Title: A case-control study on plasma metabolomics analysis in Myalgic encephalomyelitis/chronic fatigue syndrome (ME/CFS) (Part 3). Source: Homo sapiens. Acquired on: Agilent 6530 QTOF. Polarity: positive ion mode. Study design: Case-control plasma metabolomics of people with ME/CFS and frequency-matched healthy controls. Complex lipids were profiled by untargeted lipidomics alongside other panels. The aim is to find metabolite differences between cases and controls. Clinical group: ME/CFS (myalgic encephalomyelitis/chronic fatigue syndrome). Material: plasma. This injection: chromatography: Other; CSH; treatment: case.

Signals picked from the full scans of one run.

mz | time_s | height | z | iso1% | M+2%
944.863 | 631 | 8.0e5 | 1 | 65 | 24
879.742 | 631 | 2.6e5 | 1 | 62 | 21
958.878 | 632 | 2.0e5 | 1 | 70 | 28
930.846 | 632 | 6.5e4 | 1 | 61 | -
895.716 | 632 | 1.8e4 | 1 | 65 | 35
937.699 | 632 | 1.6e4 | - | - | -
916.826 | 632 | 4.4e4 | 1 | 63 | -
900.800 | 633 | 1.6e6 | 1 | 70 | 25
970.879 | 633 | 2.3e5 | 1 | 69 | 27
905.760 | 633 | 9.2e4 | 1 | 64 | 22
984.893 | 633 | 6.8e4 | 1 | 70 | 29
927.813 | 633 | 5.9e4 | 1 | 56 | 24
956.862 | 633 | 2.3e4 | 1 | 63 | -
942.843 | 633 | 1.6e4 | - | - | -
943.848 | 635 | 1.1e4 | - | - | -
680.634 | 637 | 1.5e4 | - | - | -
862.785 | 639 | 9.5e4 | 1 | 64 | 20
932.862 | 639 | 5.1e4 | 1 | 59 | 22
836.770 | 639 | 2.8e4 | 1 | 57 | 20
907.849 | 639 | 1.1e4 | - | - | -
681.637 | 639 | 1.1e4 | - | - | -
888.801 | 642 | 8.2e4 | 1 | 66 | 30
239.224 | 643 | 8.0e4 | - | - | -
253.239 | 643 | 1.7e4 | 1 | 17 | -
952.832 | 644 | 1.4e4 | 1 | 76 | -
211.193 | 645 | 2.3e5 | 1 | 14 | 35
225.209 | 645 | 2.3e5 | 1 | 14 | 36
241.221 | 645 | 2.8e4 | 1 | 14 | -
425.197 | 645 | 2.5e4 | 1 | 19 | -
439.212 | 645 | 2.3e4 | - | - | -
240.227 | 645 | 1.3e4 | - | - | -
1010.913 | 647 | 1.1e4 | 1 | 74 | 29
996.899 | 648 | 1.7e4 | 1 | 68 | 39
926.823 | 650 | 8.2e4 | 1 | 75 | -
855.749 | 650 | 5.9e4 | 1 | 58 | 17
934.885 | 650 | 5.4e4 | - | - | -
894.853 | 650 | 1.4e4 | 1 | 69 | 23
876.808 | 651 | 3.7e6 | 1 | 65 | 23
850.794 | 651 | 9.4e5 | 1 | 57 | 19
947.892 | 651 | 4.3e5 | - | - | -
881.765 | 651 | 2.3e5 | 1 | 62 | 23
920.872 | 651 | 1.7e5 | 1 | 66 | 27
960.903 | 651 | 1.6e5 | 1 | 66 | 24
824.777 | 651 | 5.2e4 | 1 | 56 | -
932.870 | 651 | 5.1e4 | - | - | -
949.897 | 651 | 4.0e4 | - | - | -
918.852 | 651 | 3.7e4 | 1 | 55 | -
935.889 | 651 | 3.1e4 | 1 | 38 | 10
906.847 | 651 | 2.6e4 | - | - | -
939.724 | 651 | 1.4e4 | 1 | 64 | -
897.740 | 651 | 1.3e4 | 1 | 71 | -
946.888 | 653 | 6.5e5 | - | - | -
948.895 | 653 | 1.5e5 | - | - | -
933.874 | 653 | 3.3e4 | - | - | -
917.836 | 653 | 1.6e4 | - | - | -
902.823 | 654 | 1.2e6 | 1 | 70 | 25
972.901 | 654 | 1.8e5 | 1 | 68 | 25
391.285 | 654 | 9.3e4 | 1 | 28 | 6
907.783 | 654 | 7.2e4 | 1 | 65 | 22
929.836 | 654 | 5.3e4 | 1 | 51 | 20
944.864 | 654 | 1.2e4 | 1 | 72 | -
369.352 | 654 | 1.1e6 | 1 | 29 | 4
668.638 | 654 | 3.8e5 | 1 | 53 | 14
928.833 | 654 | 4.2e4 | - | - | -
986.914 | 654 | 4.1e4 | 1 | 72 | -
1019.958 | 654 | 3.7e4 | 1 | 87 | 32
1324.197 | 655 | 5.8e4 | 1 | 103 | 56
673.592 | 655 | 4.0e4 | 1 | 52 | -
1298.178 | 655 | 5.3e4 | 1 | 93 | 47
909.778 | 655 | 1.4e4 | 1 | 28 | -
1272.159 | 656 | 1.2e4 | 1 | 97 | 60
367.267 | 656 | 1.7e4 | - | - | -
988.914 | 657 | 1.1e4 | 1 | 30 | -
752.726 | 658 | 1.2e4 | 1 | 63 | 23
738.712 | 658 | 1.1e4 | 1 | 56 | -
890.815 | 662 | 5.3e4 | 1 | 64 | 25
864.801 | 662 | 2.1e4 | 1 | 59 | 26
869.832 | 663 | 1.7e5 | 1 | 61 | 21
939.910 | 663 | 8.5e4 | 1 | 68 | 24
953.925 | 663 | 5.7e4 | 1 | 61 | 21
874.787 | 663 | 2.1e4 | 1 | 47 | -
896.836 | 663 | 1.3e4 | 1 | 73 | -
911.876 | 663 | 1.2e4 | - | - | -
925.894 | 664 | 1.2e4 | - | - | -
240.227 | 667 | 1.4e4 | - | - | -
852.800 | 669 | 2.3e4 | 1 | 53 | 20
186.057 | 669 | 4.2e4 | - | - | -
904.832 | 675 | 1.4e5 | 1 | 63 | 25
878.816 | 675 | 1.0e5 | 1 | 64 | 21
974.910 | 675 | 6.1e4 | 1 | 69 | 28
948.894 | 675 | 5.3e4 | 1 | 63 | 25
962.909 | 675 | 3.3e4 | 1 | 72 | 24
931.847 | 675 | 1.8e4 | 1 | 67 | 26
930.847 | 675 | 1.7e4 | - | - | -
909.792 | 675 | 1.2e4 | 1 | 65 | 29
922.878 | 675 | 1.1e4 | 1 | 73 | -
988.925 | 676 | 3.8e4 | 1 | 67 | 28
960.894 | 676 | 1.1e4 | 1 | 61 | -
369.350 | 680 | 2.5e4 | 1 | 28 | -
807.778 | 681 | 1.4e4 | - | - | -
122.057 | 681 | 1.2e4 | - | - | -
722.680 | 681 | 5.4e4 | 1 | 55 | -
367.333 | 681 | 4.7e4 | 1 | 29 | -
792.757 | 681 | 1.9e4 | 1 | 68 | -
806.774 | 683 | 2.2e4 | - | - | -
212.196 | 687 | 3.7e4 | - | - | -
253.239 | 687 | 1.8e4 | 1 | 25 | -
425.196 | 688 | 2.9e4 | 1 | 18 | -
239.224 | 688 | 9.3e4 | - | - | -
227.206 | 689 | 9.0e4 | - | - | -
213.190 | 689 | 8.7e4 | 1 | 15 | -
226.211 | 689 | 3.6e4 | - | - | -
225.208 | 691 | 2.6e5 | - | - | -
211.193 | 691 | 2.5e5 | - | - | -
241.221 | 691 | 3.2e4 | 1 | 17 | -
439.212 | 691 | 2.5e4 | - | - | -
880.831 | 691 | 1.2e4 | 1 | 66 | 26
228.208 | 692 | 1.4e4 | - | - | -
1436.311 | 703 | 2.2e5 | 1 | 110 | 63
279.158 | 703 | 2.0e5 | 1 | 17 | 3
730.655 | 703 | 7.4e4 | - | - | -
392.286 | 703 | 3.3e4 | - | - | -
751.707 | 703 | 2.5e4 | 1 | 71 | -
1079.022 | 703 | 2.0e4 | 1 | 23 | -
205.085 | 703 | 7.3e4 | - | - | -
766.742 | 704 | 1.8e4 | - | - | -
708.671 | 704 | 1.6e4 | 1 | 31 | -
369.350 | 705 | 2.6e6 | 1 | 31 | 5
724.695 | 705 | 2.2e6 | 1 | 56 | 16
1076.012 | 705 | 1.7e5 | 1 | 88 | 37
729.652 | 705 | 1.3e5 | - | - | -
391.283 | 705 | 1.3e5 | - | - | -
149.023 | 705 | 6.3e4 | - | - | -
731.658 | 705 | 2.3e4 | - | - | -
787.610 | 705 | 1.5e4 | 1 | 55 | 50
1440.322 | 705 | 1.3e4 | - | - | -
206.089 | 705 | 1.2e4 | - | - | -
707.669 | 705 | 2.6e4 | - | - | -
301.141 | 707 | 1.9e4 | 1 | 22 | -
794.773 | 708 | 4.1e4 | 1 | 66 | 20
780.757 | 708 | 1.9e4 | 1 | 52 | -
808.789 | 708 | 4.5e4 | 1 | 66 | 21
767.746 | 708 | 1.1e4 | 1 | 33 | -
750.558 | 714 | 2.1e4 | - | - | -
439.212 | 714 | 1.3e4 | - | - | -
764.575 | 716 | 1.1e4 | - | - | -
751.562 | 717 | 1.1e4 | - | - | -
122.056 | 722 | 1.3e4 | - | - | -
492.403 | 727 | 3.5e4 | - | - | -
380.278 | 730 | 2.2e4 | 1 | 31 | -
493.407 | 737 | 1.5e4 | - | - | -
367.266 | 738 | 2.9e4 | 1 | 17 | -
562.950 | 738 | 1.1e4 | - | - | -
369.350 | 739 | 9.9e4 | 1 | 34 | -
1115.080 | 739 | 9.3e4 | 1 | 93 | 39
1027.976 | 739 | 6.0e4 | 1 | 76 | 29
1129.095 | 739 | 3.1e4 | 1 | 92 | 43
1045.001 | 739 | 2.7e4 | 1 | 82 | 38
659.633 | 739 | 2.2e4 | 1 | 52 | 14
1101.066 | 739 | 1.1e4 | 1 | 62 | 38
480.395 | 743 | 1.1e4 | - | - | -
478.388 | 744 | 1.4e5 | - | - | -
253.239 | 745 | 2.3e4 | - | - | -
121.120 | 745 | 1.9e4 | - | - | -
479.391 | 747 | 5.3e4 | - | - | -
366.263 | 748 | 1.1e5 | - | - | -
522.879 | 757 | 3.1e4 | 1 | 33 | -
561.948 | 757 | 3.0e4 | - | - | -
146.154 | 757 | 1.2e4 | 1 | 12 | -
130.159 | 758 | 5.1e5 | 1 | 11 | -
563.943 | 758 | 1.7e5 | 1 | 41 | 16
239.224 | 758 | 1.1e5 | 1 | 16 | 36
549.927 | 758 | 3.9e4 | 1 | 41 | 17
546.917 | 758 | 1.3e4 | - | - | -
547.926 | 758 | 1.2e4 | 1 | 41 | -
211.193 | 758 | 4.2e5 | 1 | 12 | 34
225.208 | 758 | 3.5e5 | 1 | 15 | 34
550.627 | 758 | 2.2e4 | 1 | 43 | 13
125.107 | 758 | 1.7e4 | - | - | -
228.104 | 758 | 1.5e4 | - | - | -
132.138 | 759 | 1.9e5 | 1 | 10 | -
129.102 | 759 | 5.0e4 | - | - | -
197.177 | 759 | 1.7e4 | 1 | 15 | 45
139.123 | 759 | 1.5e4 | - | - | -
160.180 | 760 | 4.7e4 | - | - | -
242.120 | 760 | 1.2e4 | 1 | 18 | -
425.196 | 762 | 6.0e4 | 1 | 17 | -
439.212 | 762 | 4.9e4 | 1 | 15 | -
453.227 | 762 | 1.3e4 | - | - | -
122.067 | 777 | 1.4e4 | - | - | -
125.986 | 777 | 1.3e4 | - | - | -
122.063 | 784 | 1.3e4 | - | - | -
122.066 | 786 | 1.5e4 | - | - | -
122.062 | 802 | 1.4e4 | - | - | -
122.066 | 805 | 1.3e4 | - | - | -
550.627 | 810 | 1.1e4 | 1 | 28 | -
122.063 | 812 | 1.4e4 | - | - | -
122.066 | 814 | 1.5e4 | - | - | -
122.067 | 827 | 1.5e4 | - | - | -
122.070 | 833 | 1.5e4 | - | - | -
